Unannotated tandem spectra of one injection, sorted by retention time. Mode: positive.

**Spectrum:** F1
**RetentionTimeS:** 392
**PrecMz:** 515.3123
Ion m/z,rel_int
459.2463,1000
104.1071,274
313.2720,253
146.9809,145
478.3264,85
460.2518,63
184.0719,59
216.9780,45

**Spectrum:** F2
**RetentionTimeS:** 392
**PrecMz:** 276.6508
Ion m/z,rel_int
184.0725,1000
216.9767,634
190.9612,515
104.1077,363
149.0096,216
228.9803,215
167.0240,209
172.9499,209
136.9299,206
210.9708,171
162.9468,167
180.9572,164
198.9689,160
118.9201,159
112.9909,141
86.0982,134
234.9895,126
163.0166,93
124.9972,89
130.9980,88
154.9409,77
208.9733,68

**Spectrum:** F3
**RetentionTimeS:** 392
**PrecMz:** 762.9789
Ion m/z,rel_int
104.1071,1000
515.3115,537
762.9787,362
515.8148,355
478.3274,312
184.0713,178
496.3377,154
485.7758,150
479.3315,124
459.2447,121
313.2687,100
518.3207,84
516.3133,83
486.2782,74
240.0982,68
105.1105,65
534.2896,52
198.0860,50
555.1805,48
510.3526,41

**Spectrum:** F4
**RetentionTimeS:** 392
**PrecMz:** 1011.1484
Ion m/z,rel_int
518.3204,1000
459.2472,371
104.1068,368
1011.1471,183
519.3238,155
515.3118,93
762.9781,89
763.4797,82
510.3546,82
460.2495,54
515.8115,53
496.3385,50

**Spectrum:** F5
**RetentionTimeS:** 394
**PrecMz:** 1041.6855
Ion m/z,rel_int
496.3381,1000
546.3539,953
184.0720,418
1041.6860,268
547.3571,256
497.3415,237
104.1070,163
478.3282,62
528.3434,49
548.3596,44
498.3448,40

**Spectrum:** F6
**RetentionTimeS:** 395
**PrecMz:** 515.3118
Ion m/z,rel_int
459.2453,1000
104.1066,241
313.2722,231
146.9808,164
478.3284,74
460.2508,68
184.0733,67

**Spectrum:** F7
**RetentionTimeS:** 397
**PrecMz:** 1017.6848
Ion m/z,rel_int
184.0723,1000
496.3383,604
522.3539,455
1017.6864,159
497.3439,138
523.3597,120
104.1071,90
518.3170,78
185.0793,64
485.2552,42

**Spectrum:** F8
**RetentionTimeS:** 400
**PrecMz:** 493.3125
Ion m/z,rel_int
184.0719,1000
493.3128,158
104.1079,100
313.2706,51
124.9984,41

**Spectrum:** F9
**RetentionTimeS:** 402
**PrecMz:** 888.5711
Ion m/z,rel_int
544.3353,1000
485.2617,606
545.3417,312
104.1071,218
486.2676,162
546.3372,58

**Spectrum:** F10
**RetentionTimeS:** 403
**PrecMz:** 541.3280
Ion m/z,rel_int
485.2616,1000
104.1070,234
339.2877,205
146.9808,130
486.2668,73
504.3424,67

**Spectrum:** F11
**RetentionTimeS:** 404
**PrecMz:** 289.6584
Ion m/z,rel_int
184.0733,1000
214.9385,460
256.0018,409
104.1081,356
190.9624,334
237.9889,236
216.9775,235
228.9765,226
125.0013,213
252.9557,203
196.9317,183
167.0224,171
240.1003,163
270.9632,128
188.9279,125
180.9552,112
86.0976,105
178.9201,102
231.9268,101
210.9706,97
136.9314,95
274.0116,94

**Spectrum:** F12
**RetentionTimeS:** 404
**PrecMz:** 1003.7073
Ion m/z,rel_int
482.3585,1000
522.3541,479
483.3622,223
104.1072,206
480.3445,168
184.0738,166
1003.7066,128
523.3568,121
544.3370,53
504.3421,51
481.3522,40

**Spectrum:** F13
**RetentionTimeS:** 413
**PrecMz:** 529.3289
Ion m/z,rel_int
471.2829,1000
473.2632,726
104.1076,335
146.9808,224
472.2898,213
327.2886,197
216.9799,44
429.2347,41

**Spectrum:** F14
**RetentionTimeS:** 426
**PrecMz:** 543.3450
Ion m/z,rel_int
341.3040,1000
146.9811,672
487.2784,667
240.0981,141
342.3107,91
104.1081,80
488.2828,77
164.9921,54
184.0703,44

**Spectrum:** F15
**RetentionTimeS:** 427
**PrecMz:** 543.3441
Ion m/z,rel_int
487.2784,1000
341.3091,771
340.3196,758
146.9802,425
283.2604,369
284.2647,182
104.1064,155
540.4267,124
541.4285,113
184.0741,101
488.2788,88
240.0981,87
342.3211,62
366.3327,57
102.0903,56
164.9913,55
123.1180,53
285.2698,44
95.0844,42
300.2924,41

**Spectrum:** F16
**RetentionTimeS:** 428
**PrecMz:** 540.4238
Ion m/z,rel_int
340.3185,1000
283.2627,449
184.0750,385
341.3266,265
540.4199,233
102.0930,72
284.2692,70
483.2428,69
172.8949,68
104.1024,66
104.1277,65
349.8995,62
408.0484,60
199.0372,59
326.9659,59
432.3913,58
506.3705,58
366.3447,57
506.2975,56
253.0259,55
441.8081,55
260.2021,53

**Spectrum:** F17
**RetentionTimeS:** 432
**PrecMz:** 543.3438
Ion m/z,rel_int
487.2776,1000
104.1071,219
341.3033,205
146.9803,135
488.2815,72
506.3598,58

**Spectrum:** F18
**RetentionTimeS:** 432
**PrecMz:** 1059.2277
Ion m/z,rel_int
524.3696,1000
546.3520,792
525.3729,302
487.2777,265
184.0722,238
547.3552,208
104.1073,174
1047.7322,172
1048.7386,88
506.3596,63
488.2815,58
526.3741,51
548.3599,45
1049.7411,41

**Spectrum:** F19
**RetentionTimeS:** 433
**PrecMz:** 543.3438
Ion m/z,rel_int
487.2780,1000
104.1068,231
341.3037,188
146.9814,132
488.2814,76
506.3603,72

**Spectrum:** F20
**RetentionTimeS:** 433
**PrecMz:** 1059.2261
Ion m/z,rel_int
524.3705,1000
546.3517,795
525.3724,306
104.1077,259
487.2774,232
184.0725,230
547.3545,197
1047.7289,170
1048.7336,82
488.2802,76
506.3603,62
1059.2235,46
538.3813,40

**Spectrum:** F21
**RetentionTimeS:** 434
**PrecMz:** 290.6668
Ion m/z,rel_int
184.0713,1000
216.9788,678
104.1078,527
190.9619,430
125.0008,276
180.9557,257
149.0147,229
167.0238,210
192.9636,175
172.9490,173
112.9953,161
198.9655,150
234.9878,143
228.9784,142
86.0952,134
136.9297,134
162.9461,131
131.0068,88
167.0654,75
211.9664,75
208.9753,73
224.0528,73

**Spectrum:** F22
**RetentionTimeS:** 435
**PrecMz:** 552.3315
Ion m/z,rel_int
184.0720,1000
104.1075,178
506.3555,138
185.0741,97
125.0006,90
524.3699,63
540.2753,52
314.0328,41
463.1864,41

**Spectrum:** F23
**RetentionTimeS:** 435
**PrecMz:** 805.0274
Ion m/z,rel_int
184.0731,1000
546.3489,392
487.2809,388
104.1104,312
185.0765,169
547.3539,127
543.3488,106
805.0314,85
543.8483,72
524.3845,63
507.3721,63
488.2787,62
86.0957,59
688.2081,58
506.3737,55
385.2093,52
648.9449,51
184.1794,50
506.3007,49
513.8052,49
211.0020,45
262.2706,45

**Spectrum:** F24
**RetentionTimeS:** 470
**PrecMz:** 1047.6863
Ion m/z,rel_int
184.0728,1000
688.5869,219
706.5945,166
689.5901,94
707.5970,90
1047.6986,54
708.6190,51
300.2912,44
318.2955,42

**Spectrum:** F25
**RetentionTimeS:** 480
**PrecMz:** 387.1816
Ion m/z,rel_int
174.9888,1000
189.0031,901
140.9834,882
185.0107,618
153.9892,573
167.0002,572
158.9968,561
190.9994,468
204.9784,460
199.0202,431
161.0095,417
149.0082,414
209.0104,407
170.9961,407
186.9870,369
177.0222,324
223.0260,317
203.0164,311
205.0147,304
201.0063,285
142.9982,264
154.9985,257

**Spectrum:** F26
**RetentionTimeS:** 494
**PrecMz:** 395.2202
Ion m/z,rel_int
189.0046,1000
174.9897,899
170.9941,469
185.0101,445
177.0047,397
173.0107,392
203.0206,336
181.0507,275
148.9619,274
191.0025,213
199.0249,213
158.9943,202
142.9982,199
130.9994,195
157.0129,187
149.0094,180
176.9833,171
156.9790,159
213.0416,152
145.0143,140
313.1667,137
167.0337,131

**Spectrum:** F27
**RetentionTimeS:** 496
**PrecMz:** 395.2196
Ion m/z,rel_int
174.9894,1000
189.0056,809
176.9853,371
158.9939,321
177.0042,302
148.9609,275
173.0099,275
143.0003,273
199.0263,265
203.0199,263
185.0097,261
116.9790,257
191.0006,243
170.9945,228
161.0089,216
130.9987,213
367.1990,205
181.0508,198
156.9800,181
167.0355,179
157.0157,174
171.0319,144

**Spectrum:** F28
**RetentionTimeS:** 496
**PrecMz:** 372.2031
Ion m/z,rel_int
174.9894,1000
189.0061,795
177.0036,402
161.0106,294
149.0109,271
148.9628,260
327.1595,240
176.9817,233
116.9824,220
181.0505,216
173.0092,199
217.0336,191
191.0007,187
203.0188,184
142.9985,182
145.0141,179
131.0003,176
170.9931,173
185.0130,171
347.1855,161
285.0099,155
156.9803,151

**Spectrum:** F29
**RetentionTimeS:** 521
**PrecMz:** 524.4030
Ion m/z,rel_int
184.0715,1000
104.1084,267
512.3442,195
185.0683,140
155.0912,74
110.0987,70
98.9860,65
86.0938,60
199.0269,60
351.3754,60
471.4070,59
513.3401,57
238.9190,55
184.1059,55
341.3073,55
267.8150,54
161.1350,53
444.2271,53
372.7744,52
154.9958,51
329.0000,50
339.9574,48

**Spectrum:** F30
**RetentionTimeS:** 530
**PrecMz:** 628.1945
Ion m/z,rel_int
355.0697,1000
299.0596,717
225.0399,620
223.0616,302
285.0115,242
359.0267,198
356.0723,197
371.1003,174
360.0304,151
267.0036,148
297.0831,139
430.0791,134
167.0521,127
281.0536,124
361.0206,116
303.0199,113
341.0185,111
373.0912,101
268.9817,98
300.0598,94
305.0121,90
301.0604,87

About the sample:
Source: Mus musculus
Mass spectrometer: impact
Run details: method: C18 RP-UHPLC, Bruker Maxis Impact, positive ESI; health: colorectal cancer; material: caecum tissue; extract: methanol-water (1:1)
Project: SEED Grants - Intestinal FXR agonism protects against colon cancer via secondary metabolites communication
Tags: SEED Grants, Mouse, GNPS, Metabolomics
Accession: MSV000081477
